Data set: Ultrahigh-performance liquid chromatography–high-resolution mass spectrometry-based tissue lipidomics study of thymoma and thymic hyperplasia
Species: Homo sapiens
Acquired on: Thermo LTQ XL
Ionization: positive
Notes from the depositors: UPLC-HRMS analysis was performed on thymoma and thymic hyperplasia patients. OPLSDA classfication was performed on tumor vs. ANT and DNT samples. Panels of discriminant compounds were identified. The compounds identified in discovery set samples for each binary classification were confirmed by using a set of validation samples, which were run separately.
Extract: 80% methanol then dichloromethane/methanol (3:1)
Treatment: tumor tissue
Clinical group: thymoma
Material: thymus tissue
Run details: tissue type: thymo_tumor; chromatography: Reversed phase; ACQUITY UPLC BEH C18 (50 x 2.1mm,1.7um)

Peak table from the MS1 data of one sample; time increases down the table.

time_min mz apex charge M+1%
2.92 283.741 1.2e4 - -
2.92 897.625 1.1e4 1 62
2.92 678.697 8.5e3 - -
2.92 376.296 7.9e3 - -
2.92 169.171 6.5e3 - -
2.92 819.745 6.0e3 - -
2.92 1032.485 5.8e3 - -
2.92 303.295 4.5e3 - -
2.93 791.640 2.0e4 1 57
2.93 494.301 1.7e4 1 21
2.93 925.620 1.5e4 1 45
2.93 500.423 1.2e4 - -
2.93 198.712 9.8e3 - -
2.93 466.306 9.6e3 1 26
2.93 1034.989 6.7e3 1 79
2.93 759.625 6.6e3 1 54
2.93 610.270 6.4e3 - -
2.93 794.843 5.9e3 - -
2.93 1096.959 4.2e3 1 59
2.95 675.728 1.9e4 1 53
2.95 675.632 1.7e4 1 57
2.95 422.292 1.3e4 - -
2.95 338.324 9.3e3 - -
2.95 675.820 7.4e3 1 47
2.95 339.334 6.8e3 - -
2.95 675.568 6.3e3 3 65
2.95 522.295 5.5e3 - -
2.95 552.480 5.5e3 1 43
2.96 121.122 5.8e4 - -
2.96 588.288 1.3e4 1 28
2.96 196.821 1.1e4 3 24
2.96 675.770 9.6e3 - -
2.96 675.580 9.5e3 1 36
2.96 675.776 6.7e3 - -
2.96 338.375 5.7e3 - -
2.96 338.308 5.3e3 - -
2.96 198.710 5.2e3 - -
2.98 514.366 3.2e4 1 24
2.98 676.658 1.7e4 - -
2.98 528.418 1.3e4 - -
2.98 560.293 6.1e3 - -
2.98 656.276 4.7e3 - -
3.01 818.587 1.0e4 - -
3.03 228.195 4.7e3 - -
3.07 508.455 6.1e3 - -
3.07 819.591 4.7e3 - -
3.08 774.562 3.0e4 1 44
3.10 113.107 5.0e4 - -
3.12 145.169 7.1e4 - -
3.14 100.111 2.3e4 - -
3.16 223.148 7.8e3 - -
3.18 800.577 9.9e3 - -
3.18 125.985 7.5e3 - -
3.18 596.220 7.4e3 1 34
3.18 382.366 7.0e3 - -
3.18 670.465 6.2e3 1 52
3.18 196.821 5.2e3 - -
3.20 427.425 5.3e4 1 16
3.20 115.122 5.0e4 - -
3.20 350.341 4.2e4 1 16
3.21 113.107 5.2e4 - -
3.21 468.475 1.4e4 1 21
3.21 109.075 8.4e3 - -
3.21 186.148 4.7e3 - -
3.23 801.580 5.1e3 - -
3.25 816.572 1.7e4 1 35
3.27 117.138 4.7e4 - -
3.27 111.091 4.4e4 - -
3.29 772.547 4.5e4 1 38
3.29 698.495 7.9e3 1 35
3.33 186.043 2.2e4 - -
3.33 536.501 4.9e3 1 39
3.35 195.122 2.2e4 - -
3.37 434.373 1.1e4 1 28
3.37 493.347 4.9e3 - -
3.39 415.355 4.4e3 - -
3.39 545.458 4.2e3 - -
3.41 145.169 7.4e4 - -
3.41 113.107 5.5e4 - -
3.41 661.426 5.1e3 1 29
3.42 157.133 4.3e3 - -
3.44 116.143 3.2e4 - -
3.44 139.122 1.6e4 - -
3.44 685.548 4.7e3 1 53
3.46 600.553 6.6e3 1 38
3.46 175.163 5.1e3 - -
3.48 196.820 5.2e3 - -
3.50 125.107 2.9e4 - -
3.50 798.561 2.2e4 1 42
3.50 130.086 2.1e4 - -
3.50 102.129 4.6e3 - -
3.52 141.113 1.7e4 - -
3.54 150.112 7.9e3 - -
3.54 112.075 7.3e3 - -
3.56 130.158 2.5e4 - -
3.56 168.122 1.2e4 - -
3.56 126.054 1.2e4 - -
3.56 265.007 1.1e4 - -
3.56 842.587 5.4e3 1 49
3.58 660.423 1.1e4 - -
3.60 111.091 4.4e4 - -
3.60 196.154 7.9e3 - -
3.60 141.138 5.1e3 - -
3.61 123.055 4.3e4 - -
3.61 104.070 2.9e4 - -
3.65 158.117 4.6e3 - -
3.67 640.192 2.5e4 1 38
3.67 498.486 1.6e4 1 35
3.69 143.154 1.3e4 - -
3.69 552.194 8.8e3 1 31
3.71 113.107 5.6e4 - -
3.73 195.122 1.8e4 1 6
3.73 184.180 6.8e3 - -
3.77 116.143 3.5e4 - -
3.81 115.122 4.9e4 - -
3.86 624.160 5.5e3 1 43
3.88 358.367 2.8e4 - -
3.90 113.107 5.3e4 1 4
3.90 324.216 3.3e4 - -
3.90 240.180 7.0e3 - -
3.90 531.348 4.4e3 1 22
3.92 123.055 4.6e4 - -
3.92 137.045 1.8e4 - -
3.92 683.533 6.1e3 1 55
3.94 111.091 4.0e4 - -
3.94 304.299 5.8e3 - -
3.96 114.091 9.1e3 - -
3.98 670.466 7.5e4 1 27
3.98 194.117 6.5e3 - -
4.00 429.404 6.5e4 - -
4.00 530.345 1.6e4 - -
4.00 267.982 1.4e4 - -
4.00 776.577 8.2e3 1 49
4.00 726.527 5.9e3 1 44
4.00 331.339 5.5e3 - -
4.02 798.561 2.0e4 1 46
4.02 600.554 4.7e3 - -
4.05 776.229 1.9e4 1 58
4.05 116.106 1.4e4 - -
4.05 775.563 8.3e3 - -
4.05 804.260 8.2e3 1 77
4.05 139.049 5.4e3 - -
4.07 624.601 1.0e4 1 37
4.07 547.517 9.8e3 1 35
4.11 774.561 1.5e4 - -
4.13 123.091 5.3e3 - -
4.13 429.361 4.9e3 - -
4.15 893.756 8.2e3 1 48
4.15 469.363 7.7e3 1 34
4.15 915.736 5.1e3 1 58
4.15 205.085 4.7e3 - -
4.17 121.122 6.6e4 - -
4.17 447.382 4.2e4 - -
4.17 816.571 5.4e3 1 42
4.24 121.122 6.9e4 - -
4.24 504.439 1.1e4 1 32
4.26 818.587 1.6e4 1 51
4.32 802.593 3.9e4 1 43
4.37 513.517 2.5e4 - -
4.37 547.516 4.6e3 - -
4.37 814.556 4.6e3 1 55
4.39 800.577 4.4e4 1 43
4.39 411.429 5.3e3 - -
4.39 612.533 5.2e3 1 32
4.39 178.036 4.1e3 - -
4.40 128.127 1.1e4 - -
4.40 528.532 8.7e3 1 32
4.40 128.378 5.4e3 - -
4.40 513.623 4.7e3 - -
4.40 513.853 4.3e3 - -
4.42 340.356 3.7e4 1 13
4.42 513.523 2.7e4 1 11
4.42 366.372 1.4e4 1 26
4.42 824.576 1.3e4 - -
4.42 513.477 1.3e4 - -
4.42 705.720 1.3e4 - -
4.42 513.534 1.2e4 - -
4.42 513.552 9.6e3 - -
4.42 513.463 9.4e3 - -
4.42 198.710 5.3e3 - -
4.42 198.713 5.2e3 - -
4.42 513.615 4.6e3 - -
4.42 965.889 4.1e3 - -
4.44 512.489 6.6e4 1 32
4.44 512.524 5.1e4 1 30
4.44 512.539 2.7e4 1 39
4.44 679.704 2.3e4 1 54
4.44 196.823 1.1e4 - -
4.44 429.289 4.1e3 - -
4.45 512.543 1.3e4 - -
4.45 512.564 8.8e3 1 44
4.45 357.382 6.0e3 - -
4.45 273.493 5.6e3 - -
4.47 825.579 7.4e3 - -
4.47 198.707 7.2e3 - -
4.49 796.545 7.6e3 1 51
4.49 385.414 5.7e3 - -
4.52 171.149 4.7e4 - -
4.52 826.592 1.9e4 1 53
4.52 798.561 1.4e4 1 50
